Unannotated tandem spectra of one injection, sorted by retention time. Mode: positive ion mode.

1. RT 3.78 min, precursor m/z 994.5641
[671.3271, 0.03]; [672.3251, 0.06]; [768.3798, 1.00]; [769.3823, 0.38]; [770.3829, 0.11]; [886.3304, 0.03]

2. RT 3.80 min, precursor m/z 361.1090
[84.0806, 0.04]; [106.0647, 0.12]; [118.0641, 0.02]; [134.0588, 0.17]; [135.0285, 0.03]; [153.0422, 0.02]; [162.0536, 1.00]; [163.0560, 0.16]; [180.0659, 0.32]; [181.0686, 0.03]

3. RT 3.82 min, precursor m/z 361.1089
[106.0648, 0.07]; [134.0591, 0.14]; [162.0546, 1.00]; [163.0573, 0.08]; [165.0564, 0.03]; [175.0710, 0.02]; [180.0652, 0.21]; [181.0668, 0.08]; [193.0384, 0.02]

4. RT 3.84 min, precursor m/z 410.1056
[149.0652, 0.05]; [152.0316, 0.05]; [160.0355, 0.11]; [188.0706, 0.06]; [212.0572, 0.04]; [218.0856, 0.05]; [229.0906, 0.04]; [239.0449, 0.05]; [264.0753, 0.06]; [273.0645, 0.07]; [275.0759, 0.05]; [290.0896, 0.07]; [292.0652, 0.08]; [302.0927, 0.08]; [318.0881, 0.17]; [320.0668, 0.25]; [330.0907, 0.07]; [331.0731, 0.04]; [338.0849, 0.06]; [346.0781, 0.10]; [347.0926, 0.05]; [351.1754, 0.04]; [374.0759, 1.00]; [375.0768, 0.20]; [392.0866, 0.45]; [393.0850, 0.09]

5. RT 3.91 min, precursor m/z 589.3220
[89.0544, 0.27]; [98.0741, 0.24]; [120.0786, 0.26]; [133.0851, 0.58]; [134.0816, 0.25]; [215.1416, 0.26]; [227.1732, 0.21]; [437.2421, 0.26]; [446.3883, 0.24]; [572.1849, 0.23]; [586.0505, 0.34]; [586.3078, 1.00]; [586.8131, 0.58]; [587.2919, 0.43]

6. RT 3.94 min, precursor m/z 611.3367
[89.0585, 0.76]; [133.0869, 1.00]; [245.1320, 0.38]; [268.9630, 0.29]; [287.1574, 0.38]; [481.2465, 0.34]; [608.3086, 0.66]; [608.8091, 0.51]; [608.8466, 0.44]; [609.3140, 0.83]

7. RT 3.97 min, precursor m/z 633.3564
[133.0839, 0.51]; [177.1106, 1.00]; [209.0843, 0.37]; [397.1389, 0.39]; [474.9449, 0.35]; [630.3464, 0.44]; [630.8308, 0.47]; [631.2606, 0.36]

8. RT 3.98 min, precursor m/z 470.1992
[70.0641, 0.09]; [72.0798, 0.06]; [86.0952, 0.05]; [120.0815, 0.21]; [159.0940, 0.05]; [205.1005, 0.04]; [209.0754, 0.04]; [213.1015, 0.05]; [215.0682, 0.04]; [215.1376, 0.05]; [219.1430, 0.05]; [229.1507, 0.11]; [237.1308, 0.05]; [239.0787, 0.05]; [244.1385, 0.04]; [258.0047, 0.04]; [279.0801, 0.04]; [317.1443, 0.04]; [318.1337, 0.04]; [319.1343, 0.05]; [334.1550, 0.05]; [346.1521, 0.06]; [348.1606, 0.05]; [360.1324, 0.11]; [375.1351, 0.05]; [376.1408, 0.10]; [377.1539, 0.17]; [378.1458, 0.08]; [392.1548, 0.10]; [393.1833, 0.06]; [402.1464, 0.33]; [418.1395, 0.10]; [420.1523, 1.00]; [421.1592, 0.36]; [438.1640, 0.36]; [439.1651, 0.13]

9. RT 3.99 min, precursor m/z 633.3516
[89.0601, 1.00]; [133.0843, 0.46]; [250.1373, 0.26]; [287.1508, 0.26]; [400.2999, 0.26]; [630.3361, 0.76]; [630.8378, 0.83]; [631.3195, 0.33]

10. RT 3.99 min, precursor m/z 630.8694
[133.0864, 0.60]; [182.0832, 0.47]; [304.1851, 0.83]; [326.2460, 0.48]; [392.2077, 0.55]; [409.2725, 0.81]; [427.1299, 0.48]; [522.3547, 0.76]; [540.3752, 1.00]; [562.6831, 0.50]; [613.3383, 0.69]

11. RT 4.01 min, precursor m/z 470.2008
[70.0667, 0.07]; [98.0649, 0.03]; [120.0800, 0.11]; [123.0447, 0.04]; [124.0757, 0.05]; [129.0989, 0.03]; [147.1152, 0.04]; [150.0512, 0.04]; [217.1308, 0.04]; [229.1542, 0.19]; [239.1168, 0.05]; [257.0930, 0.03]; [286.1310, 0.07]; [287.1487, 0.05]; [317.1415, 0.03]; [318.1628, 0.03]; [332.1430, 0.08]; [333.1019, 0.04]; [333.1444, 0.03]; [347.1205, 0.05]; [348.1667, 0.04]; [358.1508, 0.04]; [359.1384, 0.15]; [360.1325, 0.12]; [376.1466, 0.07]; [377.1559, 0.07]; [378.1489, 0.06]; [392.1563, 0.12]; [402.1440, 0.21]; [403.1492, 0.03]; [407.1382, 0.03]; [418.1379, 0.05]; [420.1567, 1.00]; [421.1589, 0.23]; [438.1647, 0.23]; [439.1694, 0.04]

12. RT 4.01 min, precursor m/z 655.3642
[89.0594, 0.59]; [137.0587, 0.42]; [199.0970, 0.35]; [341.2650, 0.48]; [386.4591, 0.45]; [428.6570, 0.38]; [644.8773, 0.43]; [652.3375, 1.00]; [653.3290, 0.46]

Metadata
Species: Homo sapiens
Mass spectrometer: maXis
Sample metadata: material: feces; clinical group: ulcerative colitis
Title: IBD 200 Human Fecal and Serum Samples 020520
